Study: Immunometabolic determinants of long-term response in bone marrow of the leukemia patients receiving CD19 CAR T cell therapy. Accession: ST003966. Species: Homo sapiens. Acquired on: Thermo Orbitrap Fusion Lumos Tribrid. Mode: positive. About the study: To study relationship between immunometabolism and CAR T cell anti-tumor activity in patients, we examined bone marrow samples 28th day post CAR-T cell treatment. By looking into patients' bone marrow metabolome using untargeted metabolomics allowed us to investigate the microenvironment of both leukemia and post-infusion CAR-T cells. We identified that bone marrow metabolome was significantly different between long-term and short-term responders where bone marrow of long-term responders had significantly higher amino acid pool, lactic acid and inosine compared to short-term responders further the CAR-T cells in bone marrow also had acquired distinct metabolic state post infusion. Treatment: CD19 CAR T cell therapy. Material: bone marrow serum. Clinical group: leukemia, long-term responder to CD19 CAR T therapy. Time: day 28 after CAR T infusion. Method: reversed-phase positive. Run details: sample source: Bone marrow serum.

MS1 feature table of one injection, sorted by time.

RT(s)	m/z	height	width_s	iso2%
59	1179.2759	2.4e6	4	-
59	1017.2948	2.1e6	4	-
59	133.0971	1.9e6	7	-
59	463.0266	1.6e6	6	-
59	540.8878	1.4e6	6	-
59	1144.0982	1.3e6	3	-
59	821.3205	1.2e6	4	-
59	261.1309	1.2e6	10	-
59	1179.4404	1.1e6	2	-
59	1224.0994	1.1e6	4	-
59	1076.4467	8.6e5	2	-
59	181.0837	8.0e5	9	-
59	949.8672	7.9e5	3	-
59	257.1625	7.2e5	8	-
60	1050.7867	5.8e6	4	-
60	1212.7667	5.7e6	4	-
60	1077.2950	5.5e6	4	-
60	1084.7805	5.4e6	4	-
60	1009.3079	5.2e6	4	-
60	601.3843	4.8e6	5	-
60	1043.3012	4.6e6	4	-
60	915.3138	4.6e6	4	-
60	1118.7738	4.5e6	3	-
60	1314.7481	4.4e6	4	-
60	1111.2885	4.3e6	4	-
60	745.3459	4.3e6	4	-
60	1280.7537	4.3e6	3	-
60	1058.7736	3.9e6	4	-
60	881.3202	3.8e6	3	-
60	779.3393	3.7e6	5	-
60	178.2873	3.6e6	6	-
60	847.3266	3.6e6	3	-
60	643.3649	3.6e6	4	-
60	1152.7679	3.5e6	4	-
60	155.0791	3.4e6	5	-
60	997.4747	3.4e6	4	-
60	1186.7605	3.2e6	4	-
60	217.1047	3.0e6	10	-
60	1145.2825	3.0e6	4	-
60	1220.7555	2.8e6	3	-
60	1254.7484	2.5e6	3	-
60	1051.2882	2.4e6	3	-
60	1088.1245	2.4e6	4	-
60	1116.1113	2.3e6	3	-
60	1119.2750	2.2e6	3	-
60	1247.2631	2.2e6	3	-
60	1184.0982	2.1e6	3	-
60	1071.1223	2.1e6	3	-
60	1025.4625	2.0e6	5	-
60	1085.2827	2.0e6	4	-
60	1213.2691	1.9e6	4	-
60	884.1626	1.7e6	3	-
60	1221.2572	1.7e6	3	-
60	1269.4227	1.7e6	3	-
60	1111.1216	1.6e6	3	-
60	1053.4493	1.5e6	3	-
60	1194.7479	1.5e6	3	-
60	1003.1347	1.5e6	3	-
60	975.1475	1.5e6	3	-
60	1262.7368	1.4e6	3	-
60	1356.7273	1.4e6	3	-
60	1116.7772	1.4e6	3	-
60	1315.2503	1.4e6	4	-
60	684.9261	1.4e6	3	-
60	1187.2634	1.3e6	3	-
60	1390.7223	1.2e6	4	-
60	855.3135	9.8e5	4	-
60	1184.4328	9.5e5	3	-
60	870.9508	9.5e5	5	-
60	923.3006	9.1e5	2	-
60	975.4807	8.9e5	4	-
60	1228.7438	8.2e5	2	-
60	1099.4433	7.3e5	2	-
61	169.0947	5.9e6	6	-
61	820.8186	5.0e6	3	-
61	752.8311	4.8e6	4	-
61	677.3583	4.6e6	3	-
61	191.0768	4.5e6	7	-
61	813.3331	4.2e6	3	-
61	711.3521	4.1e6	4	-
61	684.8438	4.1e6	3	-
61	574.8755	4.1e6	5	-
61	949.3076	3.6e6	4	-
61	1126.7622	3.0e6	3	-
61	983.3013	3.0e6	4	-
61	888.8054	3.0e6	3	-
61	1048.1241	2.8e6	4	-
61	1070.7870	2.8e6	4	-
61	174.9381	2.7e6	6	-
61	956.7933	2.7e6	3	-
61	1024.7807	2.5e6	3	-
61	532.8950	2.4e6	4	-
61	531.0138	2.1e6	6	-
61	609.3710	1.9e6	4	-
61	599.0012	1.9e6	4	-
61	1092.7670	1.6e6	3	-
61	1322.7350	1.5e6	4	-
61	1160.7546	1.4e6	3	-
61	100.7582	1.3e6	4	-
61	753.3329	1.2e6	4	-
61	171.0628	1.2e6	10	-
61	135.0028	1.0e6	8	-
61	106.9505	8.7e5	5	-
61	395.0391	8.2e5	6	-
61	310.9131	4.3e6	5	-
61	1003.7924	4.3e6	3	-
61	1071.7808	3.5e6	2	-
61	1139.7673	2.4e6	2	-
61	164.9204	2.0e6	3	-
61	258.8993	9.8e5	5	-
61	185.0421	9.2e5	8	-
61	129.0522	9.2e5	11	-
61	215.0889	8.5e5	11	-
62	219.0830	5.8e6	2	-
62	734.8151	5.4e6	2	-
62	1032.7703	4.8e6	2	-
62	666.8273	4.6e6	2	-
62	197.1009	4.2e6	3	-
62	598.8401	3.6e6	2	-
62	802.8012	3.1e6	2	-
62	200.0407	4.5e6	3	-
62	178.0588	2.9e6	3	-
62	188.1394	2.1e6	2	-
63	150.0137	3.7e6	2	-
63	134.0187	2.9e6	2	-
63	372.7378	3.2e6	2	-
63	258.8176	2.9e6	2	-
63	430.6965	2.9e6	2	-
63	432.6934	2.8e6	2	-
63	374.7347	2.6e6	2	-
63	490.6521	2.3e6	2	-
63	152.0317	2.3e6	2	-
63	312.7825	1.6e6	2	-
63	434.6905	1.5e6	2	-
63	370.7408	1.5e6	2	-
63	492.6489	1.5e6	2	-
63	548.6107	1.2e6	2	-
63	428.6993	1.1e6	2	-
63	784.4382	1.1e6	2	-
63	376.7318	9.7e5	2	-
63	388.7120	9.4e5	2	-
63	606.5695	9.0e5	2	-
63	448.6671	8.6e5	2	-
64	164.0291	3.7e6	2	-
64	120.0653	3.5e6	2	-
64	378.9247	1.9e6	4	-
64	132.0653	1.2e6	3	-
64	239.0136	9.6e5	3	-
64	318.9694	3.4e6	4	67
64	136.0478	2.7e6	3	-
64	376.9277	1.9e6	4	-
64	192.0240	1.6e6	2	-
64	214.0058	1.4e6	3	-
64	170.0420	1.3e6	2	-
64	271.9644	1.1e6	2	-
64	163.1091	1.0e6	2	-
64	616.9460	1.0e6	3	-
64	614.9489	8.0e5	3	-
64	380.9217	7.4e5	4	-
64	316.1108	7.3e5	2	-
65	219.0263	4.5e6	4	-
65	499.0320	2.5e6	3	63
65	198.0847	1.9e6	2	-
65	405.0498	1.8e6	3	-
65	176.1026	1.8e6	2	-
65	159.0762	1.7e6	3	-
65	280.0914	1.5e6	3	-
65	144.1016	1.4e6	3	-
65	227.1248	1.3e6	2	-
65	427.0317	1.1e6	3	-
65	556.9901	9.5e5	3	-
65	558.9876	8.5e5	4	-
65	449.0136	7.8e5	3	-
65	198.0969	3.1e6	3	-
65	145.0493	3.0e6	3	-
65	441.0735	2.8e6	3	29
65	180.0864	9.1e5	4	-
66	274.0892	1.4e6	3	-
66	252.1073	1.3e6	3	-
67	309.1289	3.0e6	3	-
67	140.0679	1.7e6	2	-
67	331.1107	1.2e6	3	-
67	203.0617	1.1e6	5	-
67	129.0656	3.8e6	2	-
67	203.1497	3.5e6	3	-
68	274.1872	7.9e5	2	-
68	188.1029	1.4e6	2	-
68	139.9820	1.2e6	3	-
68	181.0083	9.4e5	3	-
69	145.0494	1.4e6	11	-
69	268.2455	1.3e6	45	-
69	164.9299	7.7e5	14	-
69	276.1189	1.4e6	3	-
70	117.0737	5.2e6	2	-
70	138.0525	2.9e6	3	-
70	160.0344	1.9e6	2	-
71	132.1018	1.9e6	2	-
71	187.0577	3.0e6	3	-
71	141.0658	8.2e5	2	-
72	132.0767	7.6e5	6	-
